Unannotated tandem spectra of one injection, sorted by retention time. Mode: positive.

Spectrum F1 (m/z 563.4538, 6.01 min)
89.061 112
133.085 61
142.937 56
152.120 36
155.100 63
173.100 42
233.189 38
293.222 999
294.224 167
302.182 36
311.129 194
314.170 84
327.198 44
412.135 53

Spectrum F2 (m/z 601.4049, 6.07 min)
89.060 49
121.064 160
150.067 54
165.092 63
191.099 59
209.113 73
233.191 479
234.196 70
277.215 350
278.220 117
302.176 52
311.130 248
321.241 67
601.405 999

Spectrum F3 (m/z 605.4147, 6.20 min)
87.046 96
89.062 483
124.083 94
133.088 999
147.083 159
155.102 125
175.100 77
177.115 542
191.110 101
199.128 87
221.142 175
259.210 105
525.297 85
569.323 81

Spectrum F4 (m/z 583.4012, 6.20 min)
87.046 81
89.061 485
102.070 83
124.083 105
131.072 76
133.088 999
147.083 181
155.102 120
177.115 539
191.110 103
221.142 173
259.210 109
525.296 78
581.375 102

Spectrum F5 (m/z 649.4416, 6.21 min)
87.046 82
89.062 444
102.070 92
124.083 96
131.072 75
133.088 999
147.083 95
155.102 151
175.100 75
177.115 587
191.110 67
199.128 81
221.142 201
259.210 94

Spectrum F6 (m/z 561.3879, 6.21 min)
87.046 93
89.061 512
102.069 93
124.083 94
133.088 999
147.083 210
155.102 127
173.099 77
177.115 493
191.110 128
221.142 147
259.211 97
327.207 72
525.297 80

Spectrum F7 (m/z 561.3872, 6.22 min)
87.046 83
89.061 508
102.069 98
124.083 104
133.088 999
134.092 74
147.083 203
155.102 120
173.099 69
177.115 502
191.110 118
221.142 146
259.210 112
525.296 90

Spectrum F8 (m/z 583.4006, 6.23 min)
87.046 90
89.061 491
102.069 96
124.083 114
131.073 69
133.088 999
134.092 70
147.083 170
155.102 117
177.115 516
191.109 101
221.142 170
259.209 97
569.322 74

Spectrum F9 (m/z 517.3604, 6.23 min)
87.046 89
89.061 579
102.069 104
124.083 107
133.088 999
147.083 313
155.102 114
173.099 97
177.115 457
191.110 198
221.142 123
259.210 107
437.242 82
481.269 106

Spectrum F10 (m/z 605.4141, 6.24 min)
87.046 94
89.061 518
102.069 99
124.083 105
131.072 83
133.088 999
147.083 140
155.102 146
175.100 68
177.115 547
191.109 96
199.129 90
221.142 181
259.210 92

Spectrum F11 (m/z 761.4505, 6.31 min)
89.061 74
133.087 253
177.114 164
221.140 51
233.191 76
277.218 226
321.245 70
535.315 59
647.440 323
648.443 131
664.467 999
665.470 386
666.473 98
669.423 354

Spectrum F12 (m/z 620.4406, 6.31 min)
277.218 115
331.957 116
351.964 87
393.974 210
413.979 132
415.976 126
455.988 169
475.996 175
477.992 396
537.343 126
540.010 999
541.013 108
558.021 275
581.387 86

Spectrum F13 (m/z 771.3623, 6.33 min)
89.060 6
133.087 19
177.113 7
233.192 7
277.219 19
651.412 6
669.423 54
670.426 81
671.429 109
672.431 26
673.435 6
691.470 7
771.362 999

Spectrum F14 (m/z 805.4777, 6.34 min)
89.061 78
133.087 226
165.092 44
177.114 158
221.140 46
233.192 70
277.219 196
321.245 57
691.468 259
692.471 106
708.494 999
709.497 434
710.500 102
713.450 307

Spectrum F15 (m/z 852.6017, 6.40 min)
272.223 44
310.173 98
316.188 395
328.182 192
346.192 72
399.220 75
537.397 52
581.386 999
582.390 335
583.391 79
599.397 79
752.519 155
753.522 91
757.475 117

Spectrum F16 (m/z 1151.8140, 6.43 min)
294.205 77
316.187 151
317.190 26
604.370 22
605.374 23
609.384 999
610.387 334
611.391 59

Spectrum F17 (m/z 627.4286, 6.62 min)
89.062 530
121.067 319
131.073 110
133.088 999
147.083 200
155.102 113
165.094 278
175.100 107
177.115 519
221.142 150
233.194 709
234.198 135
277.221 646
278.224 115

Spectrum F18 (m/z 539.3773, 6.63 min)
87.046 117
89.062 600
121.068 622
124.084 114
133.089 999
147.084 288
149.099 119
165.095 359
177.116 450
221.143 118
233.195 817
234.198 156
277.222 575
278.226 116

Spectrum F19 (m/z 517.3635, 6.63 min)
89.062 658
102.070 109
121.067 787
124.083 111
133.089 999
147.084 331
149.099 129
165.095 421
177.117 473
221.143 119
233.195 901
234.199 164
277.222 624
278.226 122

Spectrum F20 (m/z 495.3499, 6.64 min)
87.046 119
89.062 640
121.068 960
124.083 104
133.089 999
147.084 358
149.099 139
165.095 431
177.116 421
209.122 124
233.195 921
234.199 174
277.222 565
278.225 113

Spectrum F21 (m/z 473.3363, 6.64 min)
87.046 104
89.062 627
121.068 999
122.071 101
133.089 877
147.084 358
149.099 132
165.095 449
177.116 350
209.122 102
233.195 793
234.199 161
277.222 444
278.226 99

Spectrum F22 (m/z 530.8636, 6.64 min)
87.046 159
89.062 717
102.070 146
121.067 839
124.083 149
133.089 979
147.084 350
149.099 149
165.095 389
177.116 374
233.195 999
234.199 171
277.222 558
278.225 139

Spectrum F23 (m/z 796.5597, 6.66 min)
89.062 409
133.089 999
147.084 142
165.095 213
175.101 133
177.116 499
221.143 125
233.195 609
277.223 974
278.226 190
321.250 161
779.532 313
780.536 147
796.560 605

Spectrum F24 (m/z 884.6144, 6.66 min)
89.062 423
131.073 152
133.089 999
165.095 169
175.101 172
177.116 515
221.143 131
233.196 526
277.223 884
278.226 171
321.250 162
867.587 264
868.590 136
884.614 845

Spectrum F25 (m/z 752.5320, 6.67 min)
89.062 416
121.068 149
133.089 965
147.084 153
165.095 235
177.116 470
233.196 656
234.199 115
277.223 999
278.226 195
321.250 155
735.505 314
736.508 134
752.532 532

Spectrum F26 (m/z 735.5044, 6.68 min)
89.062 421
121.068 197
131.073 94
133.089 885
147.084 198
149.099 97
165.095 238
177.116 363
233.195 781
234.199 139
259.212 113
277.223 999
278.226 194
321.250 107

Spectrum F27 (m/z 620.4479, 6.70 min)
89.062 386
121.067 242
133.088 809
147.083 191
165.094 336
177.116 352
209.121 137
233.195 764
234.198 138
277.222 999
278.225 200
321.248 130
603.421 288
620.447 212

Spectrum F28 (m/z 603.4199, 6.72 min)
89.062 419
121.067 362
133.088 683
147.083 270
149.099 109
165.094 345
177.116 234
209.121 103
233.194 999
234.197 180
259.210 68
277.221 913
278.225 189
321.247 60

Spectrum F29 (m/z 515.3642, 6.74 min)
89.061 364
121.067 618
133.088 468
147.083 300
149.098 102
163.114 65
165.093 436
177.117 134
209.120 120
233.193 999
234.197 194
277.220 646
278.223 146
403.238 61

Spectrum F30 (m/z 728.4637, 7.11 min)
133.086 39
134.090 20
177.113 21
247.203 39
293.239 17
344.217 163
345.220 20
356.211 26
659.429 30
660.429 32
666.448 27
667.452 24
708.490 23
728.464 999

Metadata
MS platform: maXis
Run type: blank
Method: C18 RP-UHPLC, Bruker maXis Impact
Project: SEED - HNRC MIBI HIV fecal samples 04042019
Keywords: CMI, SEED, HIV, fecal, Human
MassIVE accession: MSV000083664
